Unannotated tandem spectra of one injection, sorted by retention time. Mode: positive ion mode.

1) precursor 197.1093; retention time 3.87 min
70.0317 | 30
72.0482 | 14
92.9902 | 6
98.0301 | 48
100.0456 | 9
111.9991 | 5
124.0860 | 38
125.0879 | 4
126.0524 | 4
130.9734 | 6
132.9321 | 5
137.0474 | 6
141.1142 | 8
150.9459 | 4
152.0834 | 7
153.0431 | 21
154.0506 | 100
155.0576 | 4
169.1118 | 25
180.0856 | 5
195.0924 | 5
197.1098 | 34

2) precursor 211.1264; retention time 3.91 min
70.0314 | 66
72.0108 | 13
86.0651 | 25
92.9899 | 7
98.0302 | 59
110.0315 | 8
114.0637 | 24
116.9867 | 5
122.9965 | 11
126.0510 | 5
127.0592 | 10
130.9745 | 10
138.1030 | 68
148.9864 | 5
153.0414 | 11
154.0509 | 100
155.0568 | 7
155.1319 | 10
166.0989 | 6
183.1283 | 25
194.0976 | 6
211.1254 | 65

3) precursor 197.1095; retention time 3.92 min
70.0313 | 35
72.0470 | 15
92.9900 | 5
98.0309 | 42
98.9441 | 5
100.0454 | 11
111.9993 | 9
124.0858 | 34
124.9936 | 4
127.0611 | 5
130.9826 | 4
137.0440 | 5
138.0311 | 4
141.1148 | 12
150.9446 | 8
152.0837 | 7
153.0426 | 14
154.0498 | 100
155.0534 | 4
169.1124 | 33
180.0791 | 5
197.1093 | 33

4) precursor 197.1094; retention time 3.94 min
70.0317 | 46
72.0471 | 16
83.9844 | 4
92.9911 | 5
98.0306 | 37
100.0477 | 9
124.0864 | 25
125.0445 | 6
126.0506 | 5
130.9758 | 7
132.9328 | 4
136.9932 | 5
137.0489 | 6
141.1126 | 16
150.9444 | 4
153.0438 | 13
154.0505 | 100
155.0545 | 6
169.1114 | 22
180.0816 | 4
195.0915 | 7
197.1099 | 25

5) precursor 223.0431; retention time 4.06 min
73.0125 | 5
112.9637 | 4
130.9773 | 13
132.9890 | 4
136.9848 | 3
148.9902 | 6
151.0014 | 17
167.0002 | 3
169.0131 | 9
170.9948 | 3
189.0029 | 5
190.9813 | 69
191.9838 | 8
192.9771 | 7
194.9754 | 3
196.9538 | 6
198.9706 | 3
207.0134 | 72
208.0146 | 6
208.9937 | 100
209.9942 | 10
210.9918 | 10

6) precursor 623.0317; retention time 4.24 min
269.9229 | 5
287.9345 | 5
289.9316 | 8
290.9160 | 5
291.9262 | 5
329.9470 | 4
331.9438 | 13
351.9513 | 9
353.9451 | 5
373.9569 | 5
393.9631 | 27
395.9586 | 5
413.9708 | 15
415.9664 | 14
455.9821 | 22
457.9776 | 6
475.9891 | 23
477.9856 | 41
540.0034 | 100
541.0073 | 10
558.0148 | 35
623.0315 | 90

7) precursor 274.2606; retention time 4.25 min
70.0316 | 5
71.0504 | 4
88.0443 | 6
91.0252 | 3
102.0643 | 4
105.0424 | 4
106.0578 | 9
130.9779 | 8
218.0938 | 5
230.2321 | 6
256.2487 | 23
257.2507 | 3
274.2614 | 100

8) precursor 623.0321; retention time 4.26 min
269.9233 | 6
287.9353 | 4
289.9305 | 7
290.9144 | 5
291.9255 | 4
311.9359 | 5
331.9441 | 16
351.9513 | 11
353.9468 | 5
373.9569 | 4
393.9636 | 26
395.9580 | 5
413.9700 | 16
415.9656 | 16
455.9825 | 23
457.9781 | 7
475.9886 | 25
477.9848 | 40
540.0037 | 100
541.0046 | 9
558.0140 | 31
623.0313 | 86

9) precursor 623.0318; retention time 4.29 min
269.9232 | 5
289.9316 | 7
290.9149 | 4
291.9271 | 4
329.9480 | 4
331.9445 | 12
349.9557 | 4
351.9508 | 9
353.9454 | 4
373.9567 | 4
393.9632 | 24
395.9590 | 5
413.9699 | 14
415.9651 | 14
455.9827 | 19
457.9784 | 8
475.9897 | 23
477.9849 | 39
540.0034 | 100
541.0051 | 10
558.0146 | 32
623.0318 | 84

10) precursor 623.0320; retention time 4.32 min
125.9647 | 5
269.9236 | 5
287.9352 | 5
289.9319 | 8
290.9164 | 6
291.9255 | 5
331.9437 | 14
333.9409 | 5
351.9511 | 10
353.9480 | 6
373.9564 | 5
393.9635 | 26
413.9708 | 17
415.9663 | 15
455.9825 | 21
457.9783 | 6
475.9901 | 26
477.9845 | 42
540.0042 | 100
541.0071 | 10
558.0150 | 34
623.0316 | 83

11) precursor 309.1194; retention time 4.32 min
98.9905 | 3
109.0023 | 3
111.0184 | 12
125.0347 | 4
130.9757 | 7
137.0703 | 3
149.0693 | 4
153.0306 | 19
159.0587 | 3
163.0868 | 4
167.0023 | 5
181.0341 | 4
181.1031 | 18
191.0892 | 14
192.0923 | 4
193.0654 | 4
209.0993 | 100
210.1032 | 6
219.0903 | 4
237.0952 | 16
309.1220 | 31

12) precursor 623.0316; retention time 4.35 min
125.9654 | 5
287.9355 | 5
289.9303 | 9
290.9153 | 5
329.9482 | 5
331.9443 | 13
333.9393 | 5
351.9511 | 9
353.9461 | 5
373.9563 | 5
393.9632 | 26
395.9590 | 6
413.9698 | 16
415.9664 | 15
455.9816 | 21
457.9796 | 7
475.9900 | 25
477.9850 | 42
540.0040 | 100
541.0056 | 8
558.0158 | 32
623.0317 | 88

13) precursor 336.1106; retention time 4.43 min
128.9984 | 4
130.9768 | 11
148.9903 | 5
169.0365 | 4
256.2553 | 5
308.0759 | 9
336.1094 | 100

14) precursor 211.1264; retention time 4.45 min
70.0313 | 67
72.0106 | 13
86.0652 | 34
92.9895 | 9
98.0299 | 75
112.0013 | 10
112.9638 | 6
114.0646 | 41
126.0561 | 6
127.0609 | 7
130.9759 | 12
137.0468 | 6
138.1030 | 82
139.1099 | 6
148.9885 | 9
153.0428 | 13
154.0506 | 100
155.1310 | 12
166.0998 | 8
183.1298 | 41
194.0988 | 7
211.1260 | 82

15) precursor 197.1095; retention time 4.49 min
70.0310 | 36
72.0475 | 10
98.0307 | 48
100.0478 | 10
111.9986 | 7
124.0864 | 40
125.0454 | 6
126.0508 | 3
130.9749 | 5
133.0490 | 4
141.1141 | 16
148.9897 | 3
153.0434 | 23
154.0512 | 100
155.0544 | 8
168.9585 | 4
169.1120 | 33
170.1164 | 3
180.0809 | 5
195.0938 | 7
197.1106 | 26

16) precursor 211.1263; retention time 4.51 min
70.0315 | 99
72.0122 | 9
81.0364 | 8
83.9841 | 7
86.0655 | 27
92.9905 | 13
98.0306 | 94
112.9617 | 7
114.0634 | 32
127.0611 | 12
130.9759 | 14
138.1037 | 75
140.1212 | 7
148.9886 | 14
153.0424 | 14
154.0508 | 100
155.0581 | 9
155.1310 | 17
166.0984 | 17
183.1279 | 22
209.1118 | 7
211.1258 | 94

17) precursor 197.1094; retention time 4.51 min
70.0318 | 59
72.0482 | 21
98.0306 | 59
100.0464 | 15
111.9996 | 12
112.9623 | 4
124.0853 | 48
126.0524 | 6
132.9335 | 5
135.0667 | 4
136.0733 | 5
137.0437 | 6
141.1133 | 13
148.9891 | 6
150.9448 | 4
153.0423 | 12
154.0506 | 100
155.0572 | 4
169.1115 | 28
197.1084 | 38

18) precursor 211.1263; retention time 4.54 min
70.0318 | 71
72.0101 | 10
86.0649 | 20
98.0312 | 100
99.0341 | 9
111.9993 | 9
114.0645 | 32
121.0057 | 7
122.9970 | 6
127.0612 | 9
130.9758 | 9
137.0443 | 6
138.1034 | 81
148.9871 | 13
153.0426 | 29
154.0511 | 67
155.0571 | 7
155.1310 | 26
166.1014 | 8
183.1288 | 41
209.1086 | 7
211.1260 | 93

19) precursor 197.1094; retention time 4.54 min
70.0316 | 49
72.0472 | 10
95.0195 | 6
98.0306 | 47
99.0335 | 4
100.0464 | 8
110.0318 | 6
121.0021 | 8
124.0863 | 45
124.9913 | 4
126.0524 | 6
130.9766 | 6
137.0455 | 5
141.1117 | 11
153.0441 | 11
154.0508 | 100
155.0541 | 10
167.0477 | 6
169.1113 | 28
180.0830 | 7
195.0925 | 5
197.1090 | 47

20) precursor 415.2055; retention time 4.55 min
91.0242 | 2
107.0573 | 10
108.0614 | 2
117.0438 | 2
119.0585 | 100
120.0614 | 15
130.9757 | 5
133.0396 | 5
135.0555 | 16
148.9896 | 3
205.0194 | 2

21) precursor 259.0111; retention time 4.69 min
70.0303 | 4
86.9461 | 5
98.9469 | 14
112.9648 | 8
130.9766 | 100
148.9889 | 85
149.9939 | 5
166.9564 | 13
167.0011 | 30
184.9673 | 9
223.0285 | 6

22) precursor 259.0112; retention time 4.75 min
82.9483 | 4
98.9453 | 14
112.9619 | 11
130.9763 | 100
131.9790 | 4
136.0551 | 4
148.9884 | 74
166.9563 | 8
167.0010 | 30
197.1087 | 9
202.9823 | 5

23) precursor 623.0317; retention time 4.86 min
269.9244 | 6
287.9351 | 4
289.9304 | 7
290.9154 | 5
291.9258 | 5
329.9481 | 4
331.9435 | 12
333.9394 | 5
351.9503 | 10
353.9470 | 5
373.9566 | 5
393.9637 | 25
413.9698 | 16
415.9651 | 14
455.9825 | 20
457.9787 | 6
475.9892 | 23
477.9851 | 37
540.0034 | 100
541.0052 | 8
558.0143 | 32
623.0314 | 85

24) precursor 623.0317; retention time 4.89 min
269.9233 | 4
287.9341 | 5
289.9305 | 8
290.9149 | 5
291.9258 | 5
329.9490 | 4
331.9442 | 14
351.9510 | 10
353.9454 | 5
373.9569 | 5
393.9633 | 26
395.9589 | 6
413.9704 | 16
415.9656 | 13
455.9834 | 22
457.9789 | 7
475.9890 | 25
477.9845 | 37
540.0036 | 100
541.0056 | 10
558.0146 | 33
623.0313 | 85

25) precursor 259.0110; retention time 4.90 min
98.9452 | 9
112.9629 | 11
116.9581 | 7
118.9734 | 5
130.9763 | 100
148.9890 | 73
149.9919 | 5
166.9560 | 5
167.0018 | 28
184.9689 | 5
185.0116 | 5
197.1058 | 5
223.0330 | 7

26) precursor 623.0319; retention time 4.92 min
269.9231 | 5
287.9362 | 5
289.9314 | 8
290.9156 | 5
291.9258 | 5
329.9481 | 4
331.9448 | 14
351.9507 | 9
353.9464 | 4
373.9561 | 5
393.9639 | 26
395.9597 | 5
413.9711 | 17
415.9660 | 15
455.9827 | 21
457.9806 | 7
475.9897 | 25
477.9852 | 41
540.0040 | 100
541.0065 | 9
558.0150 | 35
623.0313 | 83

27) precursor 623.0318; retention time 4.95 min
269.9231 | 5
287.9347 | 5
289.9309 | 7
290.9148 | 4
291.9257 | 5
331.9440 | 14
351.9511 | 10
353.9461 | 5
373.9548 | 5
391.9673 | 4
393.9635 | 24
395.9601 | 5
413.9707 | 17
415.9666 | 14
455.9830 | 21
457.9792 | 6
475.9890 | 25
477.9850 | 38
540.0040 | 100
541.0048 | 8
558.0148 | 33
623.0307 | 81

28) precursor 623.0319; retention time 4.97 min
125.9659 | 4
269.9230 | 5
289.9308 | 8
290.9153 | 4
329.9480 | 5
331.9443 | 14
333.9396 | 5
351.9508 | 10
353.9472 | 5
373.9585 | 6
393.9644 | 26
395.9600 | 5
413.9698 | 17
415.9664 | 15
455.9821 | 19
457.9781 | 7
475.9905 | 25
477.9852 | 39
540.0041 | 100
541.0059 | 9
558.0148 | 33
623.0315 | 86

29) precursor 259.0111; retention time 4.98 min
86.9446 | 7
98.9473 | 12
112.9630 | 20
118.9749 | 7
130.9762 | 100
134.9722 | 6
148.9891 | 96
166.9572 | 6
167.0007 | 38
184.9732 | 10
197.1138 | 8
202.9809 | 8
223.0299 | 7

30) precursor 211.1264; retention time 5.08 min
70.0315 | 83
72.0107 | 14
86.0648 | 32
92.9892 | 8
98.0310 | 97
114.0643 | 37
116.9577 | 8
125.0460 | 8
127.0601 | 7
130.9733 | 7
137.0491 | 7
138.1021 | 58
140.1201 | 11
153.0424 | 7
154.0506 | 100
155.0538 | 10
166.1007 | 11
167.1322 | 14
183.1291 | 50
194.1020 | 7
197.1077 | 9
211.1267 | 97

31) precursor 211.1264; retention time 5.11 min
69.0376 | 6
70.0316 | 61
72.0115 | 15
86.0672 | 20
92.9893 | 14
98.0303 | 87
110.0315 | 12
112.0004 | 13
114.0633 | 25
121.0042 | 5
127.0620 | 7
138.1032 | 77
148.9901 | 7
153.0431 | 13
154.0510 | 100
155.1314 | 14
156.0591 | 7
166.1013 | 12
167.1310 | 6
183.1289 | 28
194.1026 | 5
211.1279 | 82

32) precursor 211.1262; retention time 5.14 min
70.0312 | 71
72.0111 | 12
86.0652 | 40
96.0511 | 6
98.0301 | 91
99.0351 | 6
108.0533 | 6
111.9986 | 8
114.0643 | 29
127.0605 | 10
130.9773 | 7
138.1031 | 82
153.0430 | 15
154.0505 | 100
155.0547 | 10
155.1333 | 11
166.1026 | 10
167.1316 | 5
169.0742 | 6
183.1288 | 29
184.1313 | 5
211.1258 | 65

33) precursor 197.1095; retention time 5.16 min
70.0311 | 37
72.0488 | 16
98.0308 | 64
100.0462 | 14
100.9654 | 4
111.9976 | 4
114.0284 | 4
124.0858 | 42
125.0481 | 8
126.0528 | 9
137.0469 | 8
141.1142 | 9
149.0870 | 5
152.0864 | 8
153.0415 | 14
154.0510 | 100
155.0540 | 4
169.1117 | 23
195.0934 | 7
197.1091 | 34

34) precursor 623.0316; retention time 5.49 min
125.9655 | 4
269.9227 | 5
289.9297 | 7
291.9269 | 5
329.9467 | 5
331.9441 | 13
333.9391 | 4
351.9504 | 10
353.9460 | 6
373.9563 | 5
393.9630 | 23
395.9605 | 5
413.9696 | 17
415.9672 | 14
455.9819 | 21
457.9780 | 6
475.9892 | 25
477.9853 | 39
540.0034 | 100
541.0049 | 10
558.0147 | 33
623.0316 | 88

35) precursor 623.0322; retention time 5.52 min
125.9655 | 5
287.9347 | 5
289.9303 | 8
290.9155 | 5
291.9262 | 5
329.9489 | 5
331.9441 | 14
333.9409 | 5
351.9503 | 9
373.9567 | 4
393.9639 | 25
413.9702 | 16
415.9653 | 14
455.9843 | 21
457.9785 | 6
475.9902 | 24
477.9853 | 40
478.9814 | 5
540.0038 | 100
541.0070 | 10
558.0153 | 31
623.0315 | 81

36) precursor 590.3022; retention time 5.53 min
244.0726 | 4
311.2842 | 100
312.2856 | 26
313.2903 | 3
324.0303 | 3
510.3482 | 4
547.2814 | 2

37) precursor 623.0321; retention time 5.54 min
125.9656 | 4
269.9246 | 5
289.9312 | 8
290.9148 | 4
291.9259 | 4
329.9481 | 4
331.9432 | 13
333.9400 | 4
351.9517 | 9
353.9479 | 6
393.9646 | 25
395.9593 | 4
413.9705 | 14
415.9658 | 14
455.9821 | 20
457.9804 | 7
475.9891 | 23
477.9849 | 37
540.0038 | 100
541.0063 | 9
558.0145 | 32
623.0311 | 88

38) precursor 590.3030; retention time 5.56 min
244.0660 | 6
267.0711 | 5
309.1912 | 14
311.2828 | 100
312.2869 | 28
313.2886 | 7
511.3441 | 7
547.2822 | 7

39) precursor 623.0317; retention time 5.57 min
269.9238 | 4
287.9347 | 5
289.9302 | 8
290.9148 | 5
291.9268 | 4
329.9469 | 5
331.9437 | 14
351.9508 | 11
353.9457 | 6
373.9573 | 4
393.9632 | 25
395.9589 | 4
413.9708 | 14
415.9660 | 15
455.9831 | 21
457.9790 | 7
475.9891 | 24
477.9847 | 37
540.0035 | 100
541.0069 | 9
558.0150 | 35
623.0316 | 81

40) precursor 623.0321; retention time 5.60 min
269.9239 | 4
287.9356 | 5
289.9314 | 8
290.9139 | 5
311.9369 | 5
329.9483 | 4
331.9435 | 12
351.9512 | 11
353.9473 | 5
391.9690 | 5
393.9633 | 26
395.9583 | 5
413.9697 | 16
415.9665 | 15
455.9834 | 23
457.9782 | 6
475.9893 | 25
477.9854 | 42
540.0035 | 100
541.0047 | 9
558.0153 | 36
623.0310 | 82

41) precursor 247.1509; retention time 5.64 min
83.0289 | 13
98.0324 | 14
103.0258 | 8
107.0325 | 17
120.0547 | 44
124.0600 | 100
148.0642 | 21
154.0511 | 31
172.0879 | 8
181.0749 | 5

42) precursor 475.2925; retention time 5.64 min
251.0321 | 100
252.0352 | 13
307.0986 | 92
308.0998 | 18
309.1057 | 4
325.1127 | 4
363.1635 | 82
364.1681 | 16
365.1700 | 3
419.2283 | 4

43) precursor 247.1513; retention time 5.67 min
70.0310 | 10
83.0334 | 7
98.0295 | 8
103.0280 | 6
107.0317 | 10
120.0537 | 35
124.0603 | 100
125.0646 | 5
148.0639 | 15
154.0505 | 22

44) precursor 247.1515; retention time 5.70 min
70.0352 | 5
83.0277 | 5
98.0295 | 12
120.0543 | 32
124.0609 | 100
148.0648 | 10
154.0518 | 7

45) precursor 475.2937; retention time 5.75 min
251.0323 | 100
252.0348 | 16
299.0530 | 3
307.0989 | 95
308.1034 | 22
325.1098 | 5
363.1636 | 58
364.1671 | 16
419.2323 | 6

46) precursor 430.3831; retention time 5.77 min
311.2838 | 100
312.2874 | 25
313.2880 | 4
430.3855 | 11

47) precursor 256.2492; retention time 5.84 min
83.0536 | 2
88.0445 | 11
97.0736 | 2
102.0624 | 10
116.0821 | 2
130.0946 | 2
130.9751 | 2
186.1680 | 2
197.1071 | 3
256.2493 | 100

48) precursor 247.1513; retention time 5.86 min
70.0317 | 6
98.0322 | 12
107.0307 | 12
120.0536 | 27
124.0607 | 100
125.0621 | 5
148.0642 | 18
154.0504 | 21
165.0903 | 10
172.0910 | 5

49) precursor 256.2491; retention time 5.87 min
71.0512 | 2
74.0272 | 3
88.0448 | 10
89.0485 | 2
100.0462 | 3
102.0622 | 10
116.0808 | 2
121.0743 | 3
130.0986 | 3
130.9767 | 4
144.1135 | 4
148.9885 | 2
256.2492 | 100

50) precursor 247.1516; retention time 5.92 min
83.0268 | 5
120.0542 | 43
124.0609 | 100
148.0641 | 33
154.0501 | 32
165.0918 | 9

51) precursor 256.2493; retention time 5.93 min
74.0271 | 6
83.0525 | 3
85.0696 | 3
88.0453 | 16
97.0698 | 3
100.0469 | 3
102.0619 | 15
130.9768 | 3
148.9898 | 3
172.1537 | 3
200.1814 | 5
256.2491 | 100

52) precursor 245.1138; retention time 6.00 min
83.0295 | 6
98.0312 | 7
103.0249 | 12
107.0328 | 7
120.0536 | 37
124.0608 | 100
148.0621 | 10
153.0440 | 7
154.0513 | 29
165.0936 | 9
172.0907 | 5

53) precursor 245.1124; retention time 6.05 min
83.0283 | 7
98.0313 | 12
107.0296 | 9
120.0541 | 24
124.0610 | 100
148.0632 | 18
153.0469 | 5
154.0509 | 37
165.0913 | 16
185.0619 | 8
217.1171 | 5

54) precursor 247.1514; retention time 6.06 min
70.0331 | 5
83.0322 | 5
98.0295 | 5
103.0252 | 6
107.0363 | 8
115.0272 | 4
120.0548 | 29
124.0612 | 100
125.0642 | 11
148.0628 | 21
149.0654 | 7
153.0445 | 11
154.0512 | 16
155.0501 | 5
165.0907 | 13
172.0917 | 5
189.0901 | 6

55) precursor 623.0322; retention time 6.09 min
125.9655 | 5
269.9226 | 6
289.9316 | 7
290.9157 | 5
291.9249 | 5
329.9484 | 5
331.9442 | 14
351.9516 | 11
353.9475 | 6
373.9564 | 5
393.9629 | 28
413.9701 | 17
415.9669 | 15
455.9820 | 22
457.9779 | 7
475.9892 | 22
477.9850 | 40
478.9855 | 5
540.0033 | 100
541.0090 | 9
558.0149 | 37
623.0309 | 85

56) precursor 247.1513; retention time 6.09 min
83.0269 | 3
98.0307 | 7
103.0250 | 4
107.0314 | 7
120.0536 | 12
124.0603 | 100
125.0652 | 4
148.0636 | 15
154.0513 | 8
165.0921 | 7

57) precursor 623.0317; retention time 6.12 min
269.9250 | 4
287.9355 | 5
289.9309 | 8
290.9154 | 5
331.9444 | 15
333.9390 | 5
351.9497 | 9
352.9353 | 4
353.9457 | 5
373.9556 | 4
393.9630 | 25
395.9590 | 5
413.9703 | 16
415.9664 | 14
455.9833 | 20
457.9801 | 6
475.9908 | 22
477.9856 | 40
540.0038 | 100
541.0085 | 9
558.0148 | 32
623.0319 | 87

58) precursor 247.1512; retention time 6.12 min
98.0303 | 10
103.0220 | 5
107.0314 | 9
120.0542 | 21
124.0611 | 100
125.0638 | 4
126.0510 | 4
148.0638 | 33
154.0499 | 18
165.0907 | 12
172.0905 | 5

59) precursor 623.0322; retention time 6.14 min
125.9657 | 5
269.9229 | 5
287.9374 | 4
289.9314 | 9
290.9140 | 4
329.9492 | 5
331.9442 | 13
351.9517 | 9
353.9481 | 5
373.9564 | 4
393.9639 | 24
395.9594 | 5
413.9706 | 15
415.9662 | 14
455.9830 | 22
457.9792 | 6
475.9895 | 23
477.9860 | 40
540.0048 | 100
541.0054 | 8
558.0148 | 31
623.0319 | 90

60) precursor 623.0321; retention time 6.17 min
269.9232 | 5
287.9355 | 4
289.9305 | 7
290.9164 | 4
329.9481 | 4
331.9443 | 14
351.9514 | 10
352.9364 | 4
353.9453 | 4
373.9551 | 5
393.9637 | 24
413.9708 | 16
415.9660 | 14
455.9820 | 21
457.9788 | 7
475.9892 | 26
477.9855 | 39
478.9843 | 4
540.0038 | 100
541.0051 | 11
558.0157 | 30
623.0317 | 85

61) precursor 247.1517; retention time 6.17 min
70.0305 | 4
103.0266 | 4
107.0324 | 7
120.0548 | 17
124.0602 | 100
148.0629 | 24
153.0415 | 4
154.0491 | 14
165.0916 | 8
172.0918 | 3
189.0924 | 3

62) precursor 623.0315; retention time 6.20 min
125.9661 | 4
269.9250 | 4
287.9349 | 4
289.9306 | 8
291.9255 | 4
329.9480 | 5
331.9447 | 13
333.9392 | 5
351.9501 | 10
353.9460 | 5
393.9634 | 26
395.9614 | 5
413.9694 | 15
415.9662 | 14
455.9833 | 23
457.9787 | 8
475.9889 | 24
477.9851 | 40
540.0038 | 100
541.0078 | 10
558.0146 | 33
623.0323 | 87

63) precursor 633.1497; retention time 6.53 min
223.0466 | 8
224.0476 | 7
225.0412 | 6
227.0182 | 7
281.0366 | 5
284.9996 | 11
285.9946 | 7
286.9908 | 7
299.0492 | 15
301.0518 | 14
355.0625 | 10
356.0609 | 14
357.0572 | 18
358.0566 | 7
359.0186 | 5
359.0580 | 4
360.0139 | 4
361.0198 | 5
372.0924 | 4
431.0799 | 5
631.4356 | 4
633.1496 | 100

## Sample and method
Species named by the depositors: Skin microbe isolates
Acquired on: impact HD
Extract: SPE HLB, 100% MeOH elution
Material: culture extract of skin isolate
Setting: human skin isolate
Medium: TSB
Project: Human Skin Microbiome Isolates
